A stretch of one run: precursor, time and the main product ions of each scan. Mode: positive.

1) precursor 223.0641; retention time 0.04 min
main peaks [over 10%] | 155.9749 200.9725 177.9567 156.9828 137.9642 174.9934 149.0234 182.9620 159.9461
other peaks [up to 10%] | 132.9590

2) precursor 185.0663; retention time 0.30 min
main peaks [over 10%] | 84.9599 143.9969 102.9704 125.9864
other peaks [up to 10%] | 128.0708 167.0815 70.0655 120.9809 158.0127 56.9653

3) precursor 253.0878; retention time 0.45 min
main peaks [over 10%] | 137.0459 208.0609
other peaks [up to 10%] | 207.0767 161.0712 118.0652 136.0619 172.0395 138.0501 117.0547 144.0446

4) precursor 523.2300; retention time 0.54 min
main peaks [over 10%] | 523.2376 363.1649
other peaks [up to 10%] | 178.9111 335.2071

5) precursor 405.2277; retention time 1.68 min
main peaks [over 10%] | 405.2251 86.0965 70.0655
other peaks [up to 10%] | 84.0809 72.0813 379.4372 387.2178 194.8815 161.8888 206.9438

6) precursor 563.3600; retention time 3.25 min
main peaks [over 10%] | 563.3585
other peaks [up to 10%] | 86.0966 129.1028 180.1022 70.0657 84.0812 81.0699 89.0602 350.7142 461.1064

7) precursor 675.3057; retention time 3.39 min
main peaks [over 10%] | 180.1020 383.1273 384.1307
other peaks [up to 10%] | 181.1055 470.2651 305.1859 122.0601 345.1812 471.2676

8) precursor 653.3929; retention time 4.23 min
main peaks [over 10%] | 236.1282 361.2126 237.1315 176.1071 134.0964
other peaks [up to 10%] | 168.1019 126.0914 218.1176 194.1177 362.2152

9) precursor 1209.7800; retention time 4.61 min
main peaks [over 10%] | 447.2421 429.2299 448.2455
other peaks [up to 10%] | 413.2681 646.3767 1120.7295 557.7539 217.8188 476.4797 149.9754

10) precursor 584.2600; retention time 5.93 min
main peaks [over 10%] | 299.1385 286.1309 300.1419
other peaks [up to 10%] | 227.1180 287.1342 271.1438 584.2637 271.1076 211.0866 269.1039

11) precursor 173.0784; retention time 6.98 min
main peaks [over 10%] | 130.0613 173.0788 131.0815
other peaks [up to 10%] | 131.0657 100.1122 70.0404 59.0609 90.9767 133.0374 113.0712

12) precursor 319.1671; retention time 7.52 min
main peaks [over 10%] | 319.1664 82.9451 184.8887
other peaks [up to 10%] | 90.9767 64.9778 182.8949 80.9481 157.1947 250.8858 113.0594

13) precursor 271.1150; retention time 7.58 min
main peaks [over 10%] | 271.1151 135.0030 230.1404 162.9980 231.1242 90.9768
other peaks [up to 10%] | 184.8891 148.0869 230.0908 213.1143

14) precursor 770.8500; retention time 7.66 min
main peaks [over 10%] | 226.9517 158.9641 90.9767 362.9272
other peaks [up to 10%] | 430.9131 162.9976 652.1707 87.9083 223.7627 367.0909

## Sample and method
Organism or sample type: Rattus norvegicus
Instrument: Q Exactive
Preparation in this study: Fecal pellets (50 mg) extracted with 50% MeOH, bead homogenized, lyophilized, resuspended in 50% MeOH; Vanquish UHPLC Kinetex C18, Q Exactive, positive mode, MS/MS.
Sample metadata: material: feces
Title: ONR RatStudy
